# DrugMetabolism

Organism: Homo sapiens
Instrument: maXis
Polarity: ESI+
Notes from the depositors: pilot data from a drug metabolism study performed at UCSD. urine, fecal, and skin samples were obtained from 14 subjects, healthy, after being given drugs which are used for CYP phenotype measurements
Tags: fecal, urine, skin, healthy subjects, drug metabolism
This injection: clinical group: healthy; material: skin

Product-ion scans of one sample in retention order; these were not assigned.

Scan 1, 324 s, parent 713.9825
strong (>30%): 713.9836 133.0828 177.1104
medium (5-30%): 89.0540 166.0869 221.1398 705.9724 322.2505 117.0864 276.1543 711.4818 188.0977 419.2289 265.1610

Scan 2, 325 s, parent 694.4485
strong (>30%): 694.4481
medium (5-30%): 691.4957 691.9688 692.4788
weak (<5%): 691.3661 692.3709 89.0536 133.0808 692.8702 177.1104 188.1009 683.4522 166.0874 144.0744

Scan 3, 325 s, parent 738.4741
strong (>30%): 738.4726 735.5206 736.5223
medium (5-30%): 735.9962
weak (<5%): 705.9647 735.3988 89.0527 736.4048 117.0865 221.1357 727.4786 736.8538 166.0871

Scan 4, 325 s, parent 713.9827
strong (>30%): 713.9801
medium (5-30%): 221.1386 133.0786 89.0517 683.9569 166.0847 210.1146 683.4600 705.4716 144.0731 710.4850 711.5148 712.0215 705.9913

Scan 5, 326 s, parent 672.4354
strong (>30%): 672.4340
medium (5-30%): 669.9569 670.4594
weak (<5%): 133.0823 89.0535 670.3641 177.1097 661.9434 166.0880 661.4456 589.4347 651.6177 232.1269 199.1226

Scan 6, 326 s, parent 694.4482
strong (>30%): 694.4482 691.4961
medium (5-30%): 692.4958 691.3694 691.9704 692.3687
weak (<5%): 133.0827 89.0547 692.8804 210.1142 177.1095 166.0891 571.4102 683.4502

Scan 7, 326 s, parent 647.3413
strong (>30%): 647.3415
weak (<5%): 89.0540 221.1367 133.0805 639.4338 177.1110 639.9374 337.1006 527.3878 117.0885 276.1567 166.0896 188.0968 528.3988

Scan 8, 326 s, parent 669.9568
strong (>30%): 669.9571 133.0798
medium (5-30%): 177.1115 589.4279 188.1000 89.0550 639.4340 661.9460 221.1350 661.4449 232.1250 155.1008 85.0953 667.3860

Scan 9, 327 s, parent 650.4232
strong (>30%): 650.4214 647.3409 647.4717
medium (5-30%): 648.4675 648.3462 647.9449
weak (<5%): 337.1045 133.0823 639.9363 89.0529 639.4337 177.1118 243.1513

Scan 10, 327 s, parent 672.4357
strong (>30%): 672.4349
medium (5-30%): 670.4585 669.9570
weak (<5%): 589.4229 89.0552 639.4310 590.4316 670.3531 661.4534 188.0992 221.1377 166.0874 177.1127 144.0736

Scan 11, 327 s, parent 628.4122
strong (>30%): 628.4090
medium (5-30%): 545.4026 546.4060
weak (<5%): 625.9303 626.4333 177.1101 133.0823 221.1362 89.0536 188.1002 166.0840 243.1512 617.4165 117.0869

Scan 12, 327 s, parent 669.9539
strong (>30%): 589.4271 669.9560 133.0832 590.4323
medium (5-30%): 661.4486 166.0878 639.9329 89.0537 177.1099 221.1342 637.4686 668.3918 667.4862 527.3079

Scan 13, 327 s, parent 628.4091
strong (>30%): 628.4080
medium (5-30%): 626.4332 545.4014 625.9269
weak (<5%): 617.4184 133.0825 89.0535 546.4032 177.1054 617.9213 210.1155 166.0872 199.1233 188.1017

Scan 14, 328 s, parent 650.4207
strong (>30%): 650.4227 647.3414 647.4723
medium (5-30%): 648.4717 648.3453 337.1045
weak (<5%): 647.9377 166.0862 133.0809 527.3864 89.0533

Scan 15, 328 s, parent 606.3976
strong (>30%): 606.3956 603.4434
medium (5-30%): 604.4483 603.3115
weak (<5%): 604.3193 603.9136

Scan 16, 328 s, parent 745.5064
strong (>30%): 745.5081
weak (<5%): 743.4745 743.4061 742.5114 743.9059 441.2890 310.2823 166.0957 741.8519 403.2672 85.0199 607.4017 695.9070 741.5790

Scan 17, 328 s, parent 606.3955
strong (>30%): 606.3945 603.4460
medium (5-30%): 604.4438
weak (<5%): 603.3137 603.9114 177.1092 133.0810 604.3211 595.4034 595.9025 89.0545 221.1371

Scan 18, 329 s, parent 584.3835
strong (>30%): 584.3828
weak (<5%): 582.4049 581.9016 501.3768 177.1098 133.0817 199.1231 232.1258 254.1399 221.1367 573.9035 581.4184 573.4041 155.0976

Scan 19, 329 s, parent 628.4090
strong (>30%): 628.4088
medium (5-30%): 545.4044 625.9266 626.4300
weak (<5%): 89.0536 547.4101 617.4111 546.4070 626.3342 175.1236 232.1257 133.0821 626.8450 625.0330

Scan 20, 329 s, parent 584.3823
strong (>30%): 584.3830
weak (<5%): 501.3734 133.0826 573.3922 581.9026 188.1007 89.0513 177.1099 582.4092 232.1256 573.8991 199.1203 581.4551 144.0726

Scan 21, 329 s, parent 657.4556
strong (>30%): 657.4550
weak (<5%): 654.4160 655.4445 149.0565 654.4594 628.8986 99.0741 653.9385 117.0797 89.0599 435.4172 449.3213 654.9042 309.2854

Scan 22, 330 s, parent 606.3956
strong (>30%): 606.3954
medium (5-30%): 603.4389 603.3152 309.2789 604.4421 89.0529
weak (<5%): 604.3129 133.0863 166.0863 603.9166 573.3920 108.0807 322.7297 483.2740

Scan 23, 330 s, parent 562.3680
strong (>30%): 562.3697 559.4194
medium (5-30%): 207.1348 560.4214 309.2823
weak (<5%): 267.1546 298.1359 207.0991 265.2510 251.1218 133.0832 166.0896 249.1443 266.1498

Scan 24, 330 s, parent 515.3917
strong (>30%): 515.3925
weak (<5%): 513.3557 177.1087 95.0820 363.1913 146.0905 512.3722 273.2118 513.2854 266.2480 89.0508 195.0970 243.1509 210.1150

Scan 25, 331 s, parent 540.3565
strong (>30%): 540.3567
medium (5-30%): 497.2745 177.1097
weak (<5%): 133.0823 529.3580 498.2817 538.3669 421.2444 538.4102 117.0822 499.2776 144.0728 89.0555 210.1114

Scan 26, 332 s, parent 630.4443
strong (>30%): 244.1644 215.1422 186.1214 117.0857 175.1298 233.1715 81.0260 627.4416 157.1010 622.4277 115.0678 447.2962 273.1913
medium (5-30%): 505.3346

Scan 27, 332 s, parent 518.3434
strong (>30%): 518.3420
medium (5-30%): 516.3477 515.3923
weak (<5%): 395.2242 363.1719 221.1360 287.1777 309.2757 166.0847 284.1951 393.6747 191.1788 320.6739 406.7449

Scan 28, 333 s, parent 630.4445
strong (>30%): 186.1206 117.0857 215.1413 175.1305 244.1621 233.1721 81.0243 157.0994 273.1885 389.2500
medium (5-30%): 115.0710 621.4219 302.2042 505.3263

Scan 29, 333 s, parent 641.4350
strong (>30%): 641.4350
medium (5-30%): 639.4438
weak (<5%): 117.0864 638.3906 337.1078 325.1933 186.1209 244.1742 638.9575 273.1847 302.2059 630.9462 116.0744 438.7869

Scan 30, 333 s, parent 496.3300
strong (>30%): 496.3287
medium (5-30%): 494.3416
weak (<5%): 177.1180 423.2852 456.2995 441.2201 101.0867 137.0047 365.3022 453.2435 471.1780 285.2184 391.2347 327.2025

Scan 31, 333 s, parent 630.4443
strong (>30%): 215.1437 186.1224 157.1007 117.0876 175.1276 244.1665 447.2947 115.0705 273.1860 99.0762
medium (5-30%): 233.1737 389.2487 627.4431 621.4174

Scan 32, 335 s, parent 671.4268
strong (>30%): 671.4293
medium (5-30%): 311.2974 669.4550 668.5131 667.7714 117.0877 668.9534 668.1056 188.1024 261.1078 667.4953
weak (<5%): 149.0555 668.3724 346.0269

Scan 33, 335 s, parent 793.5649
strong (>30%): 793.5631
weak (<5%): 791.5398 790.5652 791.5903 337.1057 184.0697 789.4819 744.4694 744.1180 791.9789 789.6111 789.5670 313.1140 283.1781

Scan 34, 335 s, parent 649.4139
strong (>30%): 649.4137 337.1049
medium (5-30%): 311.2968 647.4339 117.0894 233.1716 338.1093 646.9283
weak (<5%): 81.0223 646.4515 205.1181 87.0390 313.1980 409.1405

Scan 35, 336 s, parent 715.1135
strong (>30%): 715.1127
medium (5-30%): 713.4689 713.1154
weak (<5%): 363.9147 711.5327 712.4223 713.5573 711.4054 711.9220 693.4016 711.4919 712.5347 133.0779 189.1024

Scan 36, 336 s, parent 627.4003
strong (>30%): 627.4002
medium (5-30%): 185.1138 624.0305 625.4219 115.0701 311.2942 243.1566 133.0836 156.0914 157.1181 616.4148 503.3138 271.1898
weak (<5%): 325.1945

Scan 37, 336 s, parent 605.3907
strong (>30%): 605.3898
medium (5-30%): 311.2972 87.0371 603.3806 602.9038 602.4430
weak (<5%): 117.0861 233.1768 485.2971 166.0765 549.2673 411.3654 97.0964 108.0827

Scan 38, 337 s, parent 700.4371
strong (>30%): 700.4397
medium (5-30%): 698.4473 133.0820 698.7993 697.4521 188.1014 117.0882
weak (<5%): 337.1060 254.1420 166.0888 697.5482 323.8497 693.1194 693.7951

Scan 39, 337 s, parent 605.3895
strong (>30%): 605.3885
medium (5-30%): 311.2943 603.4143 602.4180 117.0809 137.1032
weak (<5%): 387.7853 603.5302 312.2946 452.1251 133.0810 365.1407 411.3643 594.4255

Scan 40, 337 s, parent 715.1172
strong (>30%): 715.1136
medium (5-30%): 713.4564 177.1092 712.5361 713.1298 712.4364 232.1263 711.5264 133.0828 711.4068 700.4351 353.2167
weak (<5%): 207.1115 219.1150

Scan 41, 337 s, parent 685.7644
strong (>30%): 685.7639
medium (5-30%): 683.7742 684.1100 683.5304 188.1036 177.1092
weak (<5%): 377.2079 133.0811 683.4606 166.0856 221.1203 144.0739 117.0855 210.1186

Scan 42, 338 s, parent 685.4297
strong (>30%): 685.4260
medium (5-30%): 683.7754 678.4373 133.0811
weak (<5%): 177.1107 683.4276 243.1472 221.1273 188.0982 309.1708 683.5071 377.2166 144.0742 682.5245

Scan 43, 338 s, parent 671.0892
strong (>30%): 671.0878
medium (5-30%): 669.0952 669.4445 133.0819 667.7897 667.5063 166.0860
weak (<5%): 188.0982 210.1173 663.4207 407.2055 221.1363 89.0525 668.5193

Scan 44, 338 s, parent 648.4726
strong (>30%): 117.0859 175.1289 233.1739 108.0802 337.1016 137.1050 204.1499
medium (5-30%): 133.0819 291.2184 338.1128 115.0713 89.0562 645.4720 87.0369

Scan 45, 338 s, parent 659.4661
strong (>30%): 656.4119 656.0782 656.7464
medium (5-30%): 657.0791 657.4132 186.1221 175.1304 117.0873 215.1420 244.1643
weak (<5%): 273.1872 656.5312

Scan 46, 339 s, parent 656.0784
strong (>30%): 656.0762
medium (5-30%): 186.1240 117.0866 654.4253 133.0821 175.1331 188.1020 215.1470
weak (<5%): 89.0537 389.2545 177.1107 144.0711 505.3348 273.1879

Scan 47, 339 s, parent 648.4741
strong (>30%): 175.1309 117.0868 233.1721 108.0797 204.1506 137.1031 337.1048
medium (5-30%): 87.0385 115.0710 177.1090 166.1257 157.1169 195.1455 133.0811

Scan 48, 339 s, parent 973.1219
strong (>30%): 973.1211
medium (5-30%): 970.1375 970.6460 971.1506
weak (<5%): 133.0824 969.6636 940.1158 89.0529 233.1705 210.1084 971.3839 447.2916 968.6849 969.6035

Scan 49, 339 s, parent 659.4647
strong (>30%): 656.4120 656.7452 656.0762
medium (5-30%): 186.1214 657.0803 117.0871 244.1627 215.1434 273.1855 175.1319 389.2516 657.4171 157.1016 233.1787

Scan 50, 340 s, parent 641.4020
strong (>30%): 641.4016
medium (5-30%): 639.7509 89.0537
weak (<5%): 133.0820 639.3943 166.0851 325.2021 177.1082 232.1265 254.1384 233.1761 87.0394 421.2433 377.2189

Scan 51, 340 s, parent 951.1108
strong (>30%): 951.1061
medium (5-30%): 948.6324 949.1374 948.1260
weak (<5%): 133.0815 89.0549 918.1121 166.0870 917.6246 939.6250 409.1444 188.0977 314.2456 946.5952

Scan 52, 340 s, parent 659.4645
strong (>30%): 656.4122 186.1214 656.0754 656.7436 175.1303 215.1445
medium (5-30%): 657.0807 447.2928 244.1658 389.2522 563.3810 117.0876 657.4940 157.1056

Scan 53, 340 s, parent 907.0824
strong (>30%): 907.0817
medium (5-30%): 904.1031 904.6116 905.1078
weak (<5%): 177.1088 133.0846 903.5513 874.0751 905.0466 144.0758 89.0546 221.1357 874.5942 232.1246

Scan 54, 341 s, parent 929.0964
strong (>30%): 929.0967
medium (5-30%): 926.6221 926.1161 925.6354 924.6399 927.1116
weak (<5%): 896.0919 895.5906 133.0822 177.1068 166.0850 298.1665 896.6059 927.3489

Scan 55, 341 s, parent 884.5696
strong (>30%): 884.5679
medium (5-30%): 882.5928 882.0897 880.5959
weak (<5%): 881.5919 133.0799 166.0861 852.0759 89.0534 177.1109 445.3647 144.0717 882.0222 377.2051

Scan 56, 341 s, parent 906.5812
strong (>30%): 906.5808
medium (5-30%): 904.5976 904.1042
weak (<5%): 874.0845 133.0785 254.1378 89.0542 177.1117 903.5560 874.5723 421.2407 873.5706 144.0727 657.3630

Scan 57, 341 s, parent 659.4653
strong (>30%): 186.1234 656.4145 117.0870 389.2505 215.1430 447.2859 273.1839 185.1124 244.1646 175.1298 563.3779 657.0785 81.0237 657.4836

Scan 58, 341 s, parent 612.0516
strong (>30%): 612.0512
medium (5-30%): 101.0546 133.0826 166.0870 117.0853
weak (<5%): 89.0540 232.1244 609.4425 175.1311 610.3952 122.0653 421.2382 210.1164 188.1019

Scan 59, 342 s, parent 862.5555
strong (>30%): 862.5551
medium (5-30%): 860.0770 860.5768
weak (<5%): 133.0826 166.0874 89.0532 177.1111 830.0536 221.1378 188.1017 210.1128 830.5403 829.5386 859.5513

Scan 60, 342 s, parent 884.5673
strong (>30%): 884.5685
medium (5-30%): 882.5924 882.0889 880.6112
weak (<5%): 881.6049 851.5702 177.1104 89.0552 852.0786 133.0807 221.1391 852.5707 232.1307 840.5529

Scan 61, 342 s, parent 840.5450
strong (>30%): 840.5414
medium (5-30%): 838.5652 838.0644
weak (<5%): 133.0822 836.5836 837.5765 177.1091 89.0547 377.2152 232.1281 341.3380 829.5513 254.1438 265.1613

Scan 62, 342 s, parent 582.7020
strong (>30%): 582.7006
medium (5-30%): 89.0537
weak (<5%): 133.0811 166.0875 177.1110 188.1023 581.0507 569.3207 309.1715 124.0778 179.1214 210.1163 146.0890 144.0729

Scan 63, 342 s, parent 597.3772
strong (>30%): 597.3772
medium (5-30%): 177.1104
weak (<5%): 133.0817 89.0530 314.2475 595.3656 309.1679 358.2650 485.3446 124.0790 221.1402 298.1637 595.7217 254.1428

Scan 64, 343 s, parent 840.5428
strong (>30%): 840.5421
medium (5-30%): 838.5650 838.0625
weak (<5%): 836.5835 808.0375 133.0814 807.5304 177.1095 188.1014 829.5460 837.5684 144.0736 166.0879 808.5310

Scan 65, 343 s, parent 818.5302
strong (>30%): 818.5283
medium (5-30%): 816.5516 816.0479
weak (<5%): 177.1110 133.0816 124.0754 188.1008 265.1651 808.0377 276.1512 144.0721 808.5489 243.1496 807.5370

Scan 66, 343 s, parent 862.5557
strong (>30%): 862.5549
medium (5-30%): 860.0786 860.5786
weak (<5%): 830.0593 89.0534 133.0819 829.5574 830.5607 188.1025 859.5504 166.0880 831.5645 177.1085 859.6078

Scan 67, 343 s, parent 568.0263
strong (>30%): 568.0240
medium (5-30%): 89.0541 210.1142 177.1121 232.1255 188.1028
weak (<5%): 133.0809 565.4008 144.0733 565.5723 149.0596 265.1443 221.1359 199.1271

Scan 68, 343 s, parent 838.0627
strong (>30%): 835.5774 838.0639 807.5327 133.0812
medium (5-30%): 177.1085 188.1014 834.5235 221.1357 89.0522 808.0292 834.5961 144.0728 85.0948 341.3406

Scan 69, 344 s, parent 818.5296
strong (>30%): 818.5298
medium (5-30%): 816.0513 816.5522
weak (<5%): 133.0813 786.0279 785.5286 177.1094 89.0538 166.0870 814.5670 808.0422 254.1469 786.5324 358.2685

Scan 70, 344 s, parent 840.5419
strong (>30%): 840.5420
medium (5-30%): 838.0623 838.5646 807.5373
weak (<5%): 808.0379 133.0815 836.5699 177.1106 837.5948 809.0451 89.0530 188.0997 837.5447 774.5060

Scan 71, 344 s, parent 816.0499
strong (>30%): 816.0501 133.0811
medium (5-30%): 188.1014 177.1089 785.5349 813.5698 786.0228 814.0753 210.1160 813.0198 808.0350 166.0861 89.0530 787.0330

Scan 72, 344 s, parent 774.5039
strong (>30%): 774.5023
medium (5-30%): 772.5272 772.0247
weak (<5%): 133.0829 177.1089 89.0533 188.1014 221.1346 763.5074 459.3227 210.1142 764.0192 232.1288 166.0873

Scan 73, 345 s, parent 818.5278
strong (>30%): 818.5279
medium (5-30%): 816.5512 816.0499
weak (<5%): 177.1093 133.0819 786.0270 786.5237 785.5355 815.5436 89.0524 166.0864 815.5840 774.5034 265.1636

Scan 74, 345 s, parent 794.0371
strong (>30%): 794.0394 791.5523 133.0825 763.5102 177.1083
medium (5-30%): 764.0132 89.0545 764.5170 792.0676 188.1010 786.0114 221.1375 276.1566 785.5325

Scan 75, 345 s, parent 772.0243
strong (>30%): 772.0264 133.0808
medium (5-30%): 177.1105 89.0542 221.1371 769.5403 741.4928 763.5129 144.0726 166.0875 770.0425 459.3287 764.0162 232.1263

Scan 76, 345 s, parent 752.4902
strong (>30%): 752.4897
medium (5-30%): 750.5136 750.0117
weak (<5%): 133.0824 89.0537 177.1108 742.0065 221.1380 741.4990 199.1240 243.1513 232.1280 166.0861 144.0742

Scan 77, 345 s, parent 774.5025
strong (>30%): 774.5016
medium (5-30%): 772.0211 772.5287
weak (<5%): 133.0824 177.1099 89.0544 741.9991 188.1010 117.0860 166.0881 741.5009 144.0739 742.9962 210.1119

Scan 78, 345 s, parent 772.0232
strong (>30%): 772.0239
medium (5-30%): 177.1097 133.0816 741.9995 166.0861 221.1382 769.5507 144.0728 741.4990 210.1112 768.9898 232.1248 377.2134 175.1299

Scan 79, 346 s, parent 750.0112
strong (>30%): 750.0118 133.0812 747.5276
medium (5-30%): 177.1095 166.0859 719.4871 221.1371 188.1001 89.0528 341.3445 741.9971 741.5031 232.1258 199.1243

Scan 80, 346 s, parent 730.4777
strong (>30%): 730.4760
medium (5-30%): 727.9987 728.4987
weak (<5%): 133.0802 177.1092 719.4837 719.9883 89.0538 232.1305 221.1344 720.4915 697.9731 188.1003 210.1151

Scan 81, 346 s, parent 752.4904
strong (>30%): 752.4890
medium (5-30%): 750.0099 750.5140
weak (<5%): 133.0819 719.9880 166.0851 89.0533 177.1097 719.4854 144.0747 117.0869 741.9938 232.1317 199.1250

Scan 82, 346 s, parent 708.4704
strong (>30%): 708.4628
medium (5-30%): 705.9875 706.4893
weak (<5%): 133.0819 89.0541 177.1096 221.1367 697.4710 697.9786 199.1233 117.0877 254.1462 377.2096 341.3416

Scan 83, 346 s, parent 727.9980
strong (>30%): 727.9998
medium (5-30%): 89.0530 133.0814 177.1088 697.9724 725.5240 719.4826 221.1346 166.0877 188.1019 719.9854 726.0193 697.4664 232.1313

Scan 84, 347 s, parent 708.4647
strong (>30%): 708.4631
medium (5-30%): 705.9863 706.4866
weak (<5%): 133.0811 177.1109 697.4670 89.0528 697.9803 188.1027 144.0733 175.1304 166.0862 675.4581 675.9621

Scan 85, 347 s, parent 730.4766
strong (>30%): 730.4757
medium (5-30%): 727.9984 728.5029
weak (<5%): 166.0866 89.0539 177.1097 133.0820 697.4708 210.1167 697.9752 188.1006 144.0735 719.9839 232.1308

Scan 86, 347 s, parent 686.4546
strong (>30%): 686.4502
medium (5-30%): 683.9722 684.4738
weak (<5%): 186.1216 117.0857 133.0825 177.1095 215.1430 389.2521 89.0532 221.1365 244.1633 675.4561 233.1738

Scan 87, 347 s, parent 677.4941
strong (>30%): 233.1726 175.1293 117.0858 137.1020 108.0811 365.1343 204.1516 166.1264 99.0762
medium (5-30%): 291.2134 115.0714 166.0865 262.1942 133.0815

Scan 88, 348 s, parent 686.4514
strong (>30%): 686.4503
medium (5-30%): 683.9717 684.4773
weak (<5%): 186.1222 133.0816 215.1452 117.0865 177.1111 244.1629 273.1850 89.0534 675.4609 447.2959 185.1124

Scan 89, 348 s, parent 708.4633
strong (>30%): 708.4628
medium (5-30%): 706.4869 705.9858
weak (<5%): 133.0815 675.4614 89.0534 177.1068 675.9620 676.4612 188.1017 221.1374 144.0735 254.1443 365.1403

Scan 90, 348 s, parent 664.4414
strong (>30%): 664.4376
medium (5-30%): 661.9583 662.4472
weak (<5%): 133.0823 89.0530 177.1077 221.1341 653.4487 199.1217 653.9447 166.0864 117.0860 661.4232 661.3950

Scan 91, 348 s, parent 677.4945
strong (>30%): 175.1305 117.0866 166.1250 108.0799 233.1725 365.1337 291.2152
medium (5-30%): 337.1036 204.1528 137.1030 188.1012 115.0711 133.0807 262.1942
